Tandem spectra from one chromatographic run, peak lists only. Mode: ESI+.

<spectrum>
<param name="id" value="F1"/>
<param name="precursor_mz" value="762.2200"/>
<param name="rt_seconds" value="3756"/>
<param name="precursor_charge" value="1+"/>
<masses>184.003 280.991 281.971 282.989 283.995 284.977 343.023 357.017 429.088 430.059 431.077 432.143 433.070 503.188 504.116 505.108 506.108 507.104</masses>
<heights>716 642 547 926 303 207 177 177 133 185 599 290 332 145 183 999 570 972</heights>
</spectrum>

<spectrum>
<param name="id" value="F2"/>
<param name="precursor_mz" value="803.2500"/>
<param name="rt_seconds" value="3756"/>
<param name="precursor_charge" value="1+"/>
<masses>184.035 185.027 371.059 661.714 662.729 678.676 679.692 743.677 744.700 759.677 760.585 784.815 785.700</masses>
<heights>999 49 58 142 77 88 121 56 110 382 195 51 60</heights>
</spectrum>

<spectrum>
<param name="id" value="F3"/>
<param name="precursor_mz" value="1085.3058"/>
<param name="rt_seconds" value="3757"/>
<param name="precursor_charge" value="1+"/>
<masses>267.030 341.048 342.113 355.062 356.100 371.216 373.127 429.176 431.099 445.247 446.192 459.370 503.451 604.650 835.828 1037.330 1067.904 1068.829</masses>
<heights>453 281 216 999 273 537 218 288 189 426 554 271 199 338 199 378 444 574</heights>
</spectrum>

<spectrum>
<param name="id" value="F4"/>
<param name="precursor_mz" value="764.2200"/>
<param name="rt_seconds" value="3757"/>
<masses>184.013 184.973 281.090 281.979 283.011 283.972 285.012 343.070 431.066 432.010 433.077 434.078 435.063 505.146 506.085 507.093 508.074 509.062</masses>
<heights>999 228 196 232 624 334 286 102 227 212 328 138 110 190 300 662 289 395</heights>
</spectrum>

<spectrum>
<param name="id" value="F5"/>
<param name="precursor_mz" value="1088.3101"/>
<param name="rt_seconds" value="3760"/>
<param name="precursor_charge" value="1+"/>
<masses>267.004 269.024 281.086 343.026 355.080 356.063 357.112 371.211 372.328 373.146 446.164 459.253 461.344 503.192 835.691 1039.063 1070.083 1071.177</masses>
<heights>456 292 433 381 629 526 462 407 442 606 381 416 263 280 321 510 999 435</heights>
</spectrum>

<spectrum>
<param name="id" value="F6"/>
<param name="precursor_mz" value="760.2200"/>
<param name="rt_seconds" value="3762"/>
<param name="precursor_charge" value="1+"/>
<masses>149.045 184.073 221.085 225.043 281.051 282.052 283.049 299.062 300.062 301.059 341.018 343.016 355.070 357.068 359.029 361.026 415.037 417.036</masses>
<heights>999 364 559 367 758 321 380 991 387 465 387 302 336 310 580 454 345 459</heights>
</spectrum>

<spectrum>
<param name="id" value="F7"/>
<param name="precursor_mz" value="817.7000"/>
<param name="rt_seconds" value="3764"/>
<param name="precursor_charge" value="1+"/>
<masses>184.018 184.988 186.059 758.635 798.769 799.776</masses>
<heights>999 266 111 59 98 151</heights>
</spectrum>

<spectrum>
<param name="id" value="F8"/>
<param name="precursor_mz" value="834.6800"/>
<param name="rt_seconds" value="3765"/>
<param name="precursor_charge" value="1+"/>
<masses>446.401 649.591 652.693 774.679 775.791 776.679 777.375</masses>
<heights>59 42 55 66 81 999 45</heights>
</spectrum>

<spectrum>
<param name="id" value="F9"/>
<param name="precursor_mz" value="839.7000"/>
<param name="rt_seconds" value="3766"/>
<masses>184.006 654.620 655.651 778.639 779.688 780.678 821.780</masses>
<heights>340 263 41 88 999 390 98</heights>
</spectrum>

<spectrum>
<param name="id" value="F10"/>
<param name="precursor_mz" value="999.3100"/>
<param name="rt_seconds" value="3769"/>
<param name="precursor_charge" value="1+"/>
<masses>371.096 372.089 373.123 389.224 446.178 447.226 448.170 522.195 815.895 816.787 835.771 836.779 837.849 939.824 941.881 962.817 980.999 981.891</masses>
<heights>304 306 344 205 191 281 211 203 234 323 280 611 999 323 184 223 567 605</heights>
</spectrum>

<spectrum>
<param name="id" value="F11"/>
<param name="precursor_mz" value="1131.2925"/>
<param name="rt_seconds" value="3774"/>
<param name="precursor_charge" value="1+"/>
<masses>267.011 281.099 341.000 342.109 343.051 355.049 356.056 357.033 371.067 372.067 373.105 429.096 430.059 431.099 445.111 446.103 447.211 519.099</masses>
<heights>254 291 510 273 207 999 456 380 933 457 352 592 343 294 645 430 378 243</heights>
</spectrum>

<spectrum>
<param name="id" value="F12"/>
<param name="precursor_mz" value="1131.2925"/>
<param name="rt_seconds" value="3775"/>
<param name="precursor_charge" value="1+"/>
<masses>250.919 266.957 280.951 325.006 340.948 341.958 354.995 356.013 371.031 371.995 429.062 430.062 445.087 446.084 503.189 519.231 520.226 1112.969</masses>
<heights>127 324 308 140 525 249 999 589 848 402 613 393 771 456 134 147 152 135</heights>
</spectrum>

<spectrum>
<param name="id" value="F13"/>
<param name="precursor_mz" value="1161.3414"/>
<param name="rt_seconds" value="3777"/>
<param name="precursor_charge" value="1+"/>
<masses>281.081 296.198 342.375 355.075 356.134 357.035 429.121 430.185 431.223 445.142 503.163 504.275 505.224 577.315 1111.909 1113.315 1126.260 1127.413</masses>
<heights>84 57 68 183 142 127 281 151 100 51 99 113 101 46 103 999 47 299</heights>
</spectrum>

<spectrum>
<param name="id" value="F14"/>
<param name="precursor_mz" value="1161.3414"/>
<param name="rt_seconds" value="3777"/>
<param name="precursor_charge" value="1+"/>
<masses>267.040 281.071 341.004 355.032 356.077 371.136 429.020 430.128 445.179 446.219 503.164 504.159 577.316 578.308 1111.229 1112.262 1125.243 1126.320</masses>
<heights>61 181 151 476 233 75 441 351 69 59 185 85 64 52 174 999 65 520</heights>
</spectrum>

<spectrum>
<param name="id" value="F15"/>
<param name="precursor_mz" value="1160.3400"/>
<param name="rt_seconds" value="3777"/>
<masses>267.089 281.044 325.104 341.035 355.105 371.177 429.117 445.197 503.141 519.107 577.186 1094.940 1109.685 1111.160 1125.355</masses>
<heights>61 161 53 171 604 98 695 119 248 45 71 56 69 999 338</heights>
</spectrum>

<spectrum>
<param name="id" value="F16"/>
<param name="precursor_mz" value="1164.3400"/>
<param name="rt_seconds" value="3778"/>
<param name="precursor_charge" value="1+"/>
<masses>281.098 341.111 355.050 356.153 357.148 429.194 430.099 431.059 432.113 503.222 505.291 1115.129 1129.236</masses>
<heights>42 56 154 70 164 144 136 194 86 61 60 999 347</heights>
</spectrum>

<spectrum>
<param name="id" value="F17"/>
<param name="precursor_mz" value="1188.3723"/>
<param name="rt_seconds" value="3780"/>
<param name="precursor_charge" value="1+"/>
<masses>251.013 266.989 281.072 341.001 355.109 371.186 429.089 445.216 503.181 577.225 1111.277 1125.404</masses>
<heights>44 81 218 199 545 78 999 187 394 107 278 174</heights>
</spectrum>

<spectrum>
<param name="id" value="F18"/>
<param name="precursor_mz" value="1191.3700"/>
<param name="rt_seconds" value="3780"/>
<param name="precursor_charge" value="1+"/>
<masses>281.090 341.093 341.974 355.110 356.076 357.099 358.159 429.055 430.191 431.169 432.118 447.113 503.275 504.250 505.087 579.141 1114.239 1128.381</masses>
<heights>328 395 347 999 463 496 269 788 829 668 282 204 361 367 360 227 889 565</heights>
</spectrum>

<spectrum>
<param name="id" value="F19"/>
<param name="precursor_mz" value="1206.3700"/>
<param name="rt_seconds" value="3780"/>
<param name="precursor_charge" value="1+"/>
<masses>343.317 576.410 622.394 790.228 814.716 841.331 850.210 891.629 927.990 966.322 994.055 1000.191 1059.098 1148.523 1170.079 1171.914 1188.162 1189.027</masses>
<heights>576 759 412 390 233 954 490 519 280 226 305 260 333 508 516 418 999 540</heights>
</spectrum>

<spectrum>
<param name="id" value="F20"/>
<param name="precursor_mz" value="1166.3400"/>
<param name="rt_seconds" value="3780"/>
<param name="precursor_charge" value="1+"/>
<masses>124.034 175.142 249.154 493.721 522.427 691.264 713.089 1058.609 1148.727 1157.650</masses>
<heights>258 242 213 254 240 269 241 244 266 999</heights>
</spectrum>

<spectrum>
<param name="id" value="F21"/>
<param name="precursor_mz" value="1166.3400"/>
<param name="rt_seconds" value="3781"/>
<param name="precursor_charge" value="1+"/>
<masses>283.015 355.169 356.099 357.153 358.172 359.129 429.261 430.117 431.201 432.213 433.240 505.225 506.147 507.171 1101.292 1117.175 1131.260 1147.960</masses>
<heights>74 87 79 145 85 81 75 98 192 118 117 76 58 74 56 999 369 61</heights>
</spectrum>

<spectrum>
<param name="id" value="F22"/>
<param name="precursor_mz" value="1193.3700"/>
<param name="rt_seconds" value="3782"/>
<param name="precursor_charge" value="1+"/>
<masses>281.108 282.065 283.173 341.078 342.107 343.096 355.168 356.008 357.174 358.196 429.323 430.248 431.224 432.258 505.118 1115.709 1116.502 1130.446</masses>
<heights>351 248 272 280 250 375 228 452 600 260 264 406 999 419 265 366 559 263</heights>
</spectrum>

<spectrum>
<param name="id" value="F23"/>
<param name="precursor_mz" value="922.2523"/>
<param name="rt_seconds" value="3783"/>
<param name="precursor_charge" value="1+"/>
<masses>207.000 237.024 281.048 311.069 341.007 355.118 371.063 385.186 429.164 445.106 459.148 519.195 533.170 607.256</masses>
<heights>73 999 44 130 62 109 107 63 112 107 49 45 47 60</heights>
</spectrum>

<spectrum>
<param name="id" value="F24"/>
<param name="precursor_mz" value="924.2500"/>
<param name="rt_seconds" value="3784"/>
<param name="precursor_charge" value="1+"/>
<masses>190.866 210.166 223.062 232.861 237.079 238.080 239.076 384.984 408.074 502.696 509.662 673.671 691.662 741.572 824.450 829.290</masses>
<heights>46 41 48 42 999 246 136 46 43 46 53 47 50 41 47 46</heights>
</spectrum>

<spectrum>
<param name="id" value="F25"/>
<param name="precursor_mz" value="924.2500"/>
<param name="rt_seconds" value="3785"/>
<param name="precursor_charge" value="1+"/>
<masses>207.121 237.041 238.078 239.066 311.091 312.170 341.005 355.189 371.138 429.096 431.123 447.181 521.190 609.283</masses>
<heights>83 999 234 204 135 61 40 73 76 84 69 72 58 73</heights>
</spectrum>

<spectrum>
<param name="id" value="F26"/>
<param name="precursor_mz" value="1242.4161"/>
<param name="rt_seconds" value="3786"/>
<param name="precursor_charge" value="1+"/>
<masses>616.562 758.635 781.877 783.641 821.568 824.720 835.799 838.666 994.139 1045.940 1101.080 1126.111 1154.498 1180.378 1182.139 1198.896 1200.171 1224.197</masses>
<heights>223 357 315 279 253 309 453 314 252 343 227 207 228 220 297 419 679 999</heights>
</spectrum>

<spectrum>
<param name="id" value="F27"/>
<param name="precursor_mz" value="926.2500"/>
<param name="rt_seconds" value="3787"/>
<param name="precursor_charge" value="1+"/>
<masses>207.024 237.092 238.053 239.101 240.106 241.081 311.194 312.232 313.099 357.119 371.233 372.171 387.184 429.238 431.137 447.182 866.769 908.831</masses>
<heights>99 952 722 999 91 113 160 148 90 101 130 101 94 98 107 128 226 141</heights>
</spectrum>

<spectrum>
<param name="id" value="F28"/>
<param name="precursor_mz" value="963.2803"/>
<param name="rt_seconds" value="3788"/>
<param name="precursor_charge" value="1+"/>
<masses>429.183 542.533 602.807 643.530 731.708 742.261 774.725 793.641 822.800 864.566 878.593 881.735 886.822 899.904 902.990 903.714 945.628 946.759</masses>
<heights>122 68 133 83 156 84 63 103 115 141 67 71 63 127 68 180 999 240</heights>
</spectrum>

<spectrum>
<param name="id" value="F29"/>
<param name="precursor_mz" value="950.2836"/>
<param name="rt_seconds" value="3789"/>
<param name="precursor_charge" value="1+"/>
<masses>237.085 311.098 371.241 444.983 550.335 588.604 618.339 744.291 816.719 819.407 836.931 862.102 873.299 886.916 890.361 905.296 931.897 932.957</masses>
<heights>720 385 408 389 403 463 321 398 645 430 375 285 619 871 971 367 602 999</heights>
</spectrum>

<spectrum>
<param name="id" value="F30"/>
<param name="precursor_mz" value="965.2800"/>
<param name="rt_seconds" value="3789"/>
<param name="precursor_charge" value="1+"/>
<masses>372.297 579.697 593.799 685.624 698.712 771.596 801.606 851.573 883.040 891.853 903.953 904.701 906.349 928.901 934.786 935.386 947.031 947.966</masses>
<heights>206 278 277 500 297 275 364 372 232 230 181 310 273 382 254 189 892 999</heights>
</spectrum>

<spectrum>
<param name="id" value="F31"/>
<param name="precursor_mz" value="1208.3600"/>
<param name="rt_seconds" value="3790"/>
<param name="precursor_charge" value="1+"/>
<masses>420.421 530.175 586.266 593.355 594.059 629.515 639.370 844.854 956.574 1125.240 1133.060 1189.921</masses>
<heights>350 887 383 348 307 170 298 999 525 435 359 741</heights>
</spectrum>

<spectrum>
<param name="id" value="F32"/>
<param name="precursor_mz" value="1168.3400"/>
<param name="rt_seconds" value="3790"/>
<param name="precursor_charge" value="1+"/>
<masses>1167.463 1168.360</masses>
<heights>999 666</heights>
</spectrum>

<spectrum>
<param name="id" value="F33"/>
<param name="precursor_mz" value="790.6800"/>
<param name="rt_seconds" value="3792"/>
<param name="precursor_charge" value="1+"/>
<masses>184.029 185.026 605.609 649.700 772.764</masses>
<heights>999 150 192 52 93</heights>
</spectrum>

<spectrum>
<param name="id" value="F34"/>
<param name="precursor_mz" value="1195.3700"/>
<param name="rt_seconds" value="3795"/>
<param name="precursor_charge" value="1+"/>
<masses>281.036 342.026 343.011 357.125 358.110 429.167 430.193 431.209 432.103 433.179 434.203 447.121 504.276 1117.520 1118.431 1132.485 1160.160 1177.097</masses>
<heights>414 475 346 999 741 350 423 440 636 390 479 355 339 673 733 685 381 862</heights>
</spectrum>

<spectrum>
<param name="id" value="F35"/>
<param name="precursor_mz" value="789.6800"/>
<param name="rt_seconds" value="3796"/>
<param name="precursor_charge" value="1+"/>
<masses>183.971 184.907 771.676</masses>
<heights>999 100 101</heights>
</spectrum>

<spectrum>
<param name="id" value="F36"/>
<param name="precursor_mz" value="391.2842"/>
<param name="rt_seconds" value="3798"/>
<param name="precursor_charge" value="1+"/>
<masses>71.104 113.074 148.944 166.960 261.065 279.094 373.331</masses>
<heights>110 317 884 179 197 999 83</heights>
</spectrum>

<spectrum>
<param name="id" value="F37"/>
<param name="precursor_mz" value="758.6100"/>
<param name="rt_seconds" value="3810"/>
<masses>183.989 281.032 339.272 364.237 367.316 369.281 390.246 392.277 392.978 395.353 420.323 429.070 503.051 617.601 699.574 740.646</masses>
<heights>161 164 76 429 277 45 154 999 43 181 360 88 172 84 45 311</heights>
</spectrum>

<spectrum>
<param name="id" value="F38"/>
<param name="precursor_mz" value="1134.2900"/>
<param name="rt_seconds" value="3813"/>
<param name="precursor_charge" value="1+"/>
<masses>268.973 281.036 340.980 342.956 355.034 356.049 357.058 371.182 372.124 373.142 429.076 430.083 431.061 445.086 446.142 447.133 448.058 521.126</masses>
<heights>260 415 489 354 868 872 995 422 406 828 382 334 777 534 542 999 315 350</heights>
</spectrum>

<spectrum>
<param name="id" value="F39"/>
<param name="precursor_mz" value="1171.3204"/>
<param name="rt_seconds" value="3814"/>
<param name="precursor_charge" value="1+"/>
<masses>357.221 610.470 620.035 668.865 802.733 813.866 836.918 884.030 908.226 973.015 1017.965 1025.785 1093.187 1112.962 1126.472 1154.126 1155.079 1171.322</masses>
<heights>478 292 495 320 338 288 372 292 309 275 453 292 285 590 285 819 757 999</heights>
</spectrum>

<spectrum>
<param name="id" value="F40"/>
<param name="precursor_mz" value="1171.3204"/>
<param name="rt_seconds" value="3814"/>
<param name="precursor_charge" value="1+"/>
<masses>626.550 669.712 751.805 805.885 813.780 836.675 847.578 864.713 865.735 884.944 932.897 1031.585 1053.155 1111.985 1112.852 1127.958 1153.154 1154.122</masses>
<heights>168 162 164 183 202 312 396 242 212 163 177 169 218 299 318 151 784 999</heights>
</spectrum>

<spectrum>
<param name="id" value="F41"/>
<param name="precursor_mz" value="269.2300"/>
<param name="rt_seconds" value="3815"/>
<masses>93.036 95.108 109.052 119.038 159.061 161.087 163.101 173.205 175.133 177.100 185.126 187.128 189.138 199.140 213.154 227.109 233.176 251.245</masses>
<heights>326 218 231 224 328 216 226 337 413 341 158 286 377 323 999 322 167 484</heights>
</spectrum>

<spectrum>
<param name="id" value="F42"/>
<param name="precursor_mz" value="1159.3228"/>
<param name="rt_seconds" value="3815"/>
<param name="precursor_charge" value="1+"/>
<masses>267.007 281.109 326.065 341.016 342.041 355.038 356.153 371.148 372.125 429.183 430.151 445.179 446.227 520.225 996.938 1129.939 1141.028 1141.828</masses>
<heights>226 498 200 270 416 986 389 999 348 675 487 424 410 233 245 222 625 291</heights>
</spectrum>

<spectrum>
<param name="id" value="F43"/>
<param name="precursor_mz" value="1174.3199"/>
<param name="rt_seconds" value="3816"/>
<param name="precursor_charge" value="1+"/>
<masses>281.152 355.084 356.931 371.230 429.107 503.127 580.176 823.951 852.627 883.045 972.823 975.836 1012.961 1093.113 1129.964 1130.856 1139.703 1156.138</masses>
<heights>605 685 452 574 437 491 367 381 547 435 364 441 999 458 375 532 540 869</heights>
</spectrum>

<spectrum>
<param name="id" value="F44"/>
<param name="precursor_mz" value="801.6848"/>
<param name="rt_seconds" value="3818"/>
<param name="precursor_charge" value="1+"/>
<masses>183.999 660.636 783.714</masses>
<heights>999 206 243</heights>
</spectrum>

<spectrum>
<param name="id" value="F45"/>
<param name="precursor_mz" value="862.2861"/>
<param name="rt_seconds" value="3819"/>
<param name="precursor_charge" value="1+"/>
<masses>120.966 146.982 184.073 207.998 223.063 237.079 311.099 678.615</masses>
<heights>49 55 119 114 61 999 40 64</heights>
</spectrum>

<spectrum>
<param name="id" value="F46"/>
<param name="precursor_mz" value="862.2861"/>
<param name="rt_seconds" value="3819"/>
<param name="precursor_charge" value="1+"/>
<masses>206.951 237.008 311.033 355.031 371.089 385.107 429.057 445.180 459.118 533.174 607.283 655.649 677.672 678.636 679.622 775.553 802.632 803.619</masses>
<heights>84 999 134 84 100 59 51 71 73 40 47 45 113 43 51 79 478 393</heights>
</spectrum>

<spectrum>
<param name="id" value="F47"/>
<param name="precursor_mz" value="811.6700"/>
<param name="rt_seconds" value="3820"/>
<masses>184.035 628.717 670.695 750.798 751.684 752.644 793.720</masses>
<heights>260 48 190 49 611 999 64</heights>
</spectrum>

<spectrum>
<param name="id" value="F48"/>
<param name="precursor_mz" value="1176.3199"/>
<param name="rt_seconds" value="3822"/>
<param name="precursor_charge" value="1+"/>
<masses>355.132 701.714 738.773 741.763 771.936 796.833 823.672 861.607 938.946 972.210 989.954 1094.970 1098.626 1099.428 1116.348 1140.912 1158.115 1158.908</masses>
<heights>224 180 255 213 178 182 203 210 213 196 177 239 236 176 192 659 710 999</heights>
</spectrum>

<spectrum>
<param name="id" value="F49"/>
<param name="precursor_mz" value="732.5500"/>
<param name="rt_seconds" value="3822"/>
<masses>184.017 364.233 369.345 392.291 393.284 420.328 591.629 714.696</masses>
<heights>999 287 75 70 50 142 144 115</heights>
</spectrum>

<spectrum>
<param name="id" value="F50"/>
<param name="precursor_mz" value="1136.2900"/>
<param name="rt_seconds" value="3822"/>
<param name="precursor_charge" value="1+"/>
<masses>184.073 207.793 212.152 227.795 301.058 347.968 357.068 439.458 462.053 649.640 669.175 747.963 778.063 834.510 965.198 1007.242</masses>
<heights>966 647 607 777 731 657 999 680 654 676 680 606 869 766 769 860</heights>
</spectrum>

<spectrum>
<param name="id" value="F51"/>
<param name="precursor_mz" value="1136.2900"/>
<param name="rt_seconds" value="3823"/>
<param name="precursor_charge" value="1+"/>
<masses>281.140 343.036 355.041 356.150 357.063 358.144 359.104 371.206 372.103 373.112 374.108 375.102 431.134 433.177 446.252 447.177 448.114 1136.300</masses>
<heights>15 32 23 24 45 24 21 24 27 15 19 17 23 24 17 33 26 999</heights>
</spectrum>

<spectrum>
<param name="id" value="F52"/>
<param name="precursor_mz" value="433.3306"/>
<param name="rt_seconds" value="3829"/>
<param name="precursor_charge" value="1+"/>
<masses>98.984 149.023 208.953 210.950</masses>
<heights>999 336 115 167</heights>
</spectrum>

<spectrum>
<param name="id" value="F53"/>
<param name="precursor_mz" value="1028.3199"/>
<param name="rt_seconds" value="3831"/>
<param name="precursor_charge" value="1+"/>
<masses>223.063 237.079 238.079 239.076 311.097</masses>
<heights>60 999 242 164 56</heights>
</spectrum>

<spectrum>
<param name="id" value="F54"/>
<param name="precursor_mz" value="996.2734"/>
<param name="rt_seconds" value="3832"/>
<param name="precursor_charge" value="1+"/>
<masses>207.024 236.974 281.037 310.995 340.902 355.014 371.005 385.066 429.065 445.095 459.089 503.098 533.165 607.217 681.249 977.807</masses>
<heights>43 999 56 152 77 122 94 68 106 79 69 64 43 73 42 44</heights>
</spectrum>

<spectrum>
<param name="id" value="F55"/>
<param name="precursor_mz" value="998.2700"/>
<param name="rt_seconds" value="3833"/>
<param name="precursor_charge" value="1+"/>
<masses>223.063 237.079 238.080 239.076</masses>
<heights>52 999 196 157</heights>
</spectrum>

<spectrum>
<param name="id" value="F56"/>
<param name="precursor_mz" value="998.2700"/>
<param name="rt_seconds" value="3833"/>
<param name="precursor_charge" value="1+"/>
<masses>207.150 236.982 237.984 239.011 280.955 311.095 356.101 371.104 372.122 429.177 431.155 609.297 835.748 836.758 938.119 966.300 980.008 981.009</masses>
<heights>59 999 355 235 86 196 79 92 68 69 63 93 125 155 68 67 119 62</heights>
</spectrum>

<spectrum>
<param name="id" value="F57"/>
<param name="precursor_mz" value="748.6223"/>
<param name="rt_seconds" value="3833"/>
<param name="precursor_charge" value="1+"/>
<masses>184.020 364.247 385.244 607.582 730.724</masses>
<heights>999 193 80 100 46</heights>
</spectrum>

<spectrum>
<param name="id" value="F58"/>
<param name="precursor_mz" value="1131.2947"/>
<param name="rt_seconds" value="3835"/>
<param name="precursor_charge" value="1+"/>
<masses>267.026 341.073 342.096 355.153 356.048 357.051 371.125 372.163 373.085 429.159 430.178 431.238 445.218 446.227 447.177 504.349 519.206 521.276</masses>
<heights>176 626 179 999 477 318 912 356 250 573 250 339 740 260 525 185 203 172</heights>
</spectrum>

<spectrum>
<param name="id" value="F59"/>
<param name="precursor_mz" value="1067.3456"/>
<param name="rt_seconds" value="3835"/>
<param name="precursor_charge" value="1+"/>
<masses>417.399 431.377 444.870 635.568 802.608 837.644 879.474 885.827 900.572 907.810 962.031 990.154 1011.924 1012.696 1013.662 1023.883 1049.813 1050.603</masses>
<heights>130 108 163 335 383 239 235 201 247 154 133 109 388 682 535 669 999 221</heights>
</spectrum>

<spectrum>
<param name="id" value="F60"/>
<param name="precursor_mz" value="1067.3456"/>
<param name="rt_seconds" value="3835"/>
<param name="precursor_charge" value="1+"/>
<masses>417.443 474.532 579.826 613.449 619.445 635.545 759.654 785.763 786.488 793.596 810.754 840.173 884.033 983.557 1011.625 1023.948 1049.173 1050.001</masses>
<heights>639 313 341 468 414 993 503 849 539 374 651 707 381 355 564 394 444 999</heights>
</spectrum>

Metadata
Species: Mus musculus
MS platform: LTQ Orbitrap Velos
Study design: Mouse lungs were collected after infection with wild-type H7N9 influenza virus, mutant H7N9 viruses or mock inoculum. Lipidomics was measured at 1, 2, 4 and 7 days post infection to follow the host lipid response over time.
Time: 7 days
Material: lung
Method: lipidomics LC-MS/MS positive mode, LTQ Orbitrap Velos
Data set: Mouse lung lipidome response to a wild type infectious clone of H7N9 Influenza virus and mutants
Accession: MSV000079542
